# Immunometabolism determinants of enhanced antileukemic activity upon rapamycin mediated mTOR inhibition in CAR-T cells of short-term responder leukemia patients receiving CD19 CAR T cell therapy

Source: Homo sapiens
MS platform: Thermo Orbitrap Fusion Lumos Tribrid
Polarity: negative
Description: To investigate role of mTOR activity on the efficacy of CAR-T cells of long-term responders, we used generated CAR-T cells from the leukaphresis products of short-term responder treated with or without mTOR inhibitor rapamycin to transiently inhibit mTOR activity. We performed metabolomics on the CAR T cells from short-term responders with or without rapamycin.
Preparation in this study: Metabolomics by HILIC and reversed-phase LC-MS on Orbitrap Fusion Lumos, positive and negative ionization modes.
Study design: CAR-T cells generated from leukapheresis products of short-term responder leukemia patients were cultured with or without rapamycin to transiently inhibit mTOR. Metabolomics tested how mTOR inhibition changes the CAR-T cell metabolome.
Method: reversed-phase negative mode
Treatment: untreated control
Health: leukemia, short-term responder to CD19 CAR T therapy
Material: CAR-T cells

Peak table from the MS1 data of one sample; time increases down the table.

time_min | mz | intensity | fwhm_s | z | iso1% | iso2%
1.05 | 1302.7642 | 1.2e6 | 5 | - | - | -
1.05 | 1092.7975 | 1.1e6 | 4 | - | - | -
1.05 | 1099.3059 | 1.1e6 | 5 | 2 | 68 | -
1.05 | 1133.2992 | 1.0e6 | 5 | 2 | 78 | -
1.05 | 1115.4601 | 9.7e5 | 4 | - | - | -
1.05 | 1336.7593 | 9.2e5 | 5 | 1 | 35 | -
1.05 | 1039.3048 | 9.1e5 | 5 | 2 | 94 | -
1.05 | 1167.2932 | 8.5e5 | 4 | - | - | -
1.05 | 1087.4734 | 8.4e5 | 4 | - | - | -
1.05 | 1110.1352 | 8.3e5 | 5 | - | - | -
1.05 | 1370.7505 | 7.8e5 | 4 | - | - | -
1.07 | 588.8978 | 6.4e7 | 6 | 1 | 10 | 4
1.07 | 520.9102 | 6.2e7 | 6 | 1 | 9 | 4
1.07 | 384.9352 | 5.3e7 | 7 | 1 | 7 | 2
1.07 | 656.8856 | 4.8e7 | 7 | 1 | 10 | 4
1.07 | 724.8728 | 4.2e7 | 7 | 1 | 13 | 4
1.07 | 758.8665 | 1.4e7 | 6 | 1 | 15 | -
1.07 | 740.8468 | 8.2e6 | 6 | 1 | 14 | 9
1.07 | 672.8596 | 8.0e6 | 6 | 1 | 14 | 12
1.07 | 732.8599 | 6.6e6 | 6 | 1 | 22 | -
1.07 | 808.8339 | 6.2e6 | 6 | 1 | 20 | 11
1.07 | 766.8536 | 6.1e6 | 6 | 1 | 22 | -
1.07 | 800.8471 | 5.7e6 | 6 | 1 | 22 | -
1.07 | 834.8411 | 5.5e6 | 6 | 1 | 22 | -
1.07 | 698.8665 | 5.4e6 | 6 | 1 | 17 | -
1.07 | 868.8342 | 4.9e6 | 5 | 1 | 24 | -
1.07 | 902.8281 | 4.5e6 | 5 | 1 | 22 | -
1.07 | 936.8221 | 4.4e6 | 4 | 1 | 21 | -
1.07 | 876.8211 | 4.4e6 | 6 | 1 | 19 | 12
1.07 | 970.8157 | 3.9e6 | 5 | - | - | -
1.07 | 793.3620 | 3.8e6 | 6 | 2 | 114 | -
1.07 | 725.3747 | 3.4e6 | 6 | 1 | 13 | -
1.07 | 1004.8093 | 3.3e6 | 5 | 1 | 27 | -
1.07 | 827.3558 | 3.2e6 | 6 | 1 | 9 | -
1.07 | 944.8085 | 3.2e6 | 6 | 1 | 22 | -
1.07 | 664.8728 | 3.2e6 | 6 | 1 | 21 | -
1.07 | 691.3811 | 2.8e6 | 6 | 2 | 53 | -
1.07 | 929.3366 | 2.7e6 | 5 | 2 | 82 | -
1.07 | 895.3427 | 2.6e6 | 5 | - | - | -
1.07 | 1012.7966 | 2.1e6 | 6 | 1 | 33 | -
1.07 | 1106.7907 | 1.9e6 | 5 | 1 | 31 | -
1.07 | 835.3427 | 1.8e6 | 5 | 2 | 67 | -
1.07 | 801.3489 | 1.7e6 | 4 | 2 | 74 | -
1.07 | 869.3358 | 1.6e6 | 5 | 2 | 73 | -
1.07 | 767.3551 | 1.6e6 | 5 | 2 | 85 | -
1.07 | 733.3617 | 1.6e6 | 5 | 2 | 92 | -
1.07 | 1174.7780 | 1.6e6 | 5 | - | - | -
1.07 | 630.8797 | 1.5e6 | 5 | - | - | -
1.07 | 1234.7773 | 1.5e6 | 4 | 1 | 28 | -
1.07 | 1065.3118 | 1.4e6 | 5 | 2 | 95 | -
1.07 | 903.3297 | 1.4e6 | 5 | 2 | 70 | -
1.07 | 842.8279 | 1.4e6 | 4 | 1 | 27 | -
1.07 | 910.8149 | 1.4e6 | 4 | 1 | 31 | -
1.07 | 1080.7845 | 1.4e6 | 5 | - | - | -
1.07 | 937.3239 | 1.4e6 | 5 | 2 | 69 | -
1.07 | 774.8406 | 1.3e6 | 4 | - | - | -
1.07 | 699.3680 | 1.2e6 | 5 | 2 | 73 | -
1.07 | 1042.1475 | 1.2e6 | 4 | - | - | -
1.07 | 1208.7715 | 1.2e6 | 5 | 1 | 33 | -
1.07 | 1070.1349 | 1.1e6 | 4 | - | - | -
1.07 | 1019.4851 | 1.1e6 | 5 | - | - | -
1.07 | 1047.4719 | 1.1e6 | 4 | - | - | -
1.07 | 1148.7718 | 1.1e6 | 4 | 1 | 35 | -
1.07 | 706.8533 | 1.1e6 | 4 | 1 | 31 | -
1.07 | 1242.7657 | 1.0e6 | 4 | 1 | 33 | -
1.07 | 1005.3112 | 1.0e6 | 5 | 2 | 86 | -
1.07 | 623.3937 | 1.0e6 | 6 | 2 | 44 | -
1.07 | 314.9327 | 1.0e6 | 7 | - | - | -
1.07 | 1183.4476 | 9.9e5 | 3 | - | - | -
1.07 | 978.8032 | 9.7e5 | 4 | - | - | -
1.07 | 1155.4599 | 9.4e5 | 4 | - | - | -
1.07 | 1073.2986 | 9.2e5 | 5 | 2 | 68 | -
1.07 | 665.3746 | 8.9e5 | 4 | 2 | 75 | -
1.07 | 1046.7899 | 8.7e5 | 4 | 1 | 90 | -
1.07 | 1344.7462 | 8.0e5 | 4 | - | - | -
1.07 | 1216.7596 | 7.9e5 | 3 | - | - | -
1.07 | 1228.7721 | 7.7e5 | 4 | - | - | -
1.08 | 452.9230 | 6.3e7 | 7 | 1 | 8 | 3
1.08 | 316.9480 | 5.9e7 | 7 | 1 | 6 | 2
1.08 | 248.9604 | 5.4e7 | 7 | 1 | 5 | 2
1.08 | 180.9731 | 1.2e7 | 8 | 1 | 4 | -
1.08 | 604.8721 | 9.7e6 | 6 | 1 | 11 | 9
1.08 | 536.8841 | 8.8e6 | 6 | 1 | 10 | 9
1.08 | 468.8968 | 6.5e6 | 6 | 1 | 9 | 9
1.08 | 400.9095 | 3.8e6 | 6 | 1 | 7 | -
1.08 | 332.9220 | 2.5e6 | 6 | - | - | -
1.08 | 264.9343 | 1.1e6 | 6 | - | - | -
1.08 | 112.9856 | 5.9e7 | 7 | 1 | 2 | 1
1.08 | 752.8200 | 5.8e6 | 2 | - | - | -
1.08 | 616.8457 | 5.7e6 | 2 | - | - | -
1.08 | 684.8328 | 5.5e6 | 2 | - | - | -
1.08 | 820.8075 | 5.4e6 | 2 | - | - | -
1.08 | 888.7945 | 4.3e6 | 2 | - | - | -
1.08 | 548.8581 | 4.1e6 | 3 | - | - | -
1.08 | 594.8641 | 3.2e6 | 2 | - | - | -
1.08 | 821.8396 | 1.4e6 | 2 | - | - | -
1.08 | 855.8328 | 1.3e6 | 2 | - | - | -
1.08 | 923.8206 | 1.3e6 | 2 | - | - | -
1.08 | 918.8053 | 1.2e6 | 2 | - | - | -
1.08 | 889.8267 | 1.1e6 | 3 | - | - | -
1.08 | 756.8212 | 9.2e5 | 6 | - | - | -
1.08 | 688.8342 | 8.3e5 | 4 | - | - | -
1.09 | 254.9264 | 1.2e7 | 3 | - | - | -
1.09 | 578.8688 | 1.1e7 | 2 | - | - | -
1.09 | 322.9139 | 1.1e7 | 2 | - | - | -
1.09 | 390.9011 | 9.3e6 | 2 | - | - | -
1.09 | 458.8889 | 8.4e6 | 2 | - | - | -
1.09 | 646.8566 | 7.8e6 | 2 | - | - | -
1.09 | 526.8760 | 6.6e6 | 2 | - | - | -
1.09 | 714.8439 | 6.1e6 | 2 | - | - | -
1.09 | 782.8309 | 4.4e6 | 2 | - | - | -
1.09 | 232.9445 | 4.1e6 | 3 | - | - | -
1.09 | 512.8785 | 4.0e6 | 3 | - | - | -
1.09 | 580.8664 | 3.9e6 | 2 | - | - | -
1.09 | 850.8180 | 2.5e6 | 2 | - | - | -
1.09 | 648.8545 | 2.3e6 | 2 | - | - | -
1.09 | 716.8421 | 1.8e6 | 2 | - | - | -
1.09 | 474.8627 | 1.2e6 | 2 | - | - | -
1.09 | 632.8181 | 1.1e6 | 2 | - | - | -
1.09 | 300.9322 | 1.1e6 | 3 | - | - | -
1.09 | 406.8755 | 9.9e5 | 2 | - | - | -
1.09 | 700.8053 | 9.8e5 | 2 | - | - | -
1.09 | 186.9390 | 9.2e5 | 3 | - | - | -
1.09 | 338.8877 | 8.0e5 | 2 | - | - | -
1.11 | 306.9192 | 1.7e7 | 3 | - | - | -
1.11 | 238.9316 | 1.4e7 | 3 | - | - | -
1.11 | 374.9064 | 1.3e7 | 2 | - | - | -
1.11 | 442.8941 | 1.2e7 | 2 | - | - | -
1.11 | 510.8812 | 1.2e7 | 3 | - | - | -
1.11 | 164.9570 | 9.2e6 | 4 | - | - | -
1.11 | 500.8525 | 6.4e6 | 2 | - | - | -
1.11 | 568.8396 | 6.2e6 | 2 | - | - | -
1.11 | 308.9163 | 5.3e6 | 2 | - | - | -
1.11 | 312.8853 | 4.8e6 | 3 | - | - | -
1.11 | 380.8723 | 4.8e6 | 2 | - | - | -
1.11 | 636.8276 | 4.5e6 | 2 | - | - | -
1.11 | 240.9287 | 4.3e6 | 3 | - | - | -
1.11 | 376.9034 | 4.3e6 | 2 | - | - | -
1.11 | 448.8601 | 4.1e6 | 2 | - | - | -
1.11 | 444.8915 | 3.8e6 | 2 | - | - | -
1.11 | 570.8369 | 3.8e6 | 2 | - | - | -
1.11 | 516.8472 | 3.7e6 | 2 | - | - | -
1.11 | 704.8149 | 3.4e6 | 2 | - | - | -
1.11 | 638.8249 | 3.1e6 | 2 | - | - | -
1.11 | 606.8169 | 2.6e6 | 2 | - | - | -
1.11 | 706.8121 | 2.6e6 | 2 | - | - | -
1.11 | 526.8550 | 2.0e6 | 2 | - | - | -
1.11 | 458.8684 | 2.0e6 | 2 | - | - | -
1.11 | 538.8291 | 1.7e6 | 2 | - | - | -
1.11 | 584.8354 | 1.5e6 | 2 | - | - | -
1.11 | 172.9413 | 8.6e5 | 2 | - | - | -
1.12 | 102.9568 | 1.3e7 | 3 | - | - | -
1.12 | 296.8904 | 1.0e7 | 2 | - | - | -
1.12 | 364.8775 | 7.4e6 | 2 | - | - | -
1.12 | 298.8874 | 6.9e6 | 2 | - | - | -
1.12 | 228.9028 | 6.3e6 | 2 | - | - | -
1.12 | 104.9539 | 6.2e6 | 2 | - | - | -
1.12 | 432.8653 | 5.3e6 | 2 | - | - | -
1.12 | 305.0790 | 5.2e6 | 2 | - | - | -
1.12 | 244.8976 | 4.8e6 | 3 | - | - | -
1.12 | 366.8745 | 4.4e6 | 2 | - | - | -
1.12 | 230.8999 | 4.1e6 | 2 | - | - | -
1.12 | 490.8237 | 3.7e6 | 2 | - | - | -
1.12 | 492.8208 | 3.4e6 | 2 | - | - | -
1.12 | 302.8564 | 2.3e6 | 2 | - | - | -
1.12 | 370.8435 | 2.3e6 | 2 | - | - | -
1.12 | 170.9443 | 2.3e6 | 3 | - | - | -
1.12 | 438.8313 | 2.2e6 | 2 | - | - | -
1.12 | 246.8946 | 1.8e6 | 2 | - | - | -
1.12 | 372.8405 | 1.5e6 | 2 | - | - | -
1.12 | 363.0375 | 7.8e5 | 2 | - | - | -
1.13 | 218.8740 | 2.9e6 | 2 | - | - | -
1.13 | 220.8711 | 2.9e6 | 2 | - | - | -
1.13 | 222.9157 | 1.6e6 | 2 | - | - | -
1.13 | 222.8682 | 1.0e6 | 3 | - | - | -
1.13 | 420.9965 | 7.8e5 | 2 | - | - | -
1.14 | 278.8295 | 6.6e6 | 2 | - | - | -
1.14 | 276.8325 | 5.4e6 | 2 | - | - | -
1.14 | 280.8265 | 3.2e6 | 2 | - | - | -
1.14 | 236.8659 | 2.9e6 | 4 | - | - | -
1.14 | 336.7885 | 2.5e6 | 2 | - | - | -
1.14 | 454.7028 | 1.7e6 | 2 | - | - | -
1.14 | 338.7854 | 1.6e6 | 2 | - | - | -
1.14 | 394.7470 | 1.6e6 | 2 | - | - | -
1.14 | 464.7322 | 1.5e6 | 2 | - | - | -
1.14 | 396.7440 | 1.4e6 | 2 | - | - | -
1.14 | 334.7927 | 1.3e6 | 2 | - | - | -
1.14 | 450.7099 | 1.2e6 | 2 | - | - | -
1.15 | 268.8009 | 2.2e7 | 2 | - | - | -
1.15 | 270.7979 | 1.4e7 | 2 | - | - | -
1.15 | 295.0501 | 1.3e7 | 3 | 1 | 8 | 37
1.15 | 266.8038 | 1.3e7 | 2 | - | - | -
1.15 | 210.8423 | 7.8e6 | 2 | - | - | -
1.15 | 156.9253 | 7.1e6 | 2 | - | - | -
1.15 | 152.8838 | 6.8e6 | 2 | - | - | -
1.15 | 272.8424 | 6.7e6 | 3 | - | - | -
1.15 | 150.8867 | 6.6e6 | 3 | - | - | -
1.15 | 330.8013 | 6.5e6 | 3 | - | - | -
1.15 | 326.7597 | 6.5e6 | 2 | - | - | -
1.15 | 388.7597 | 5.9e6 | 2 | - | - | -
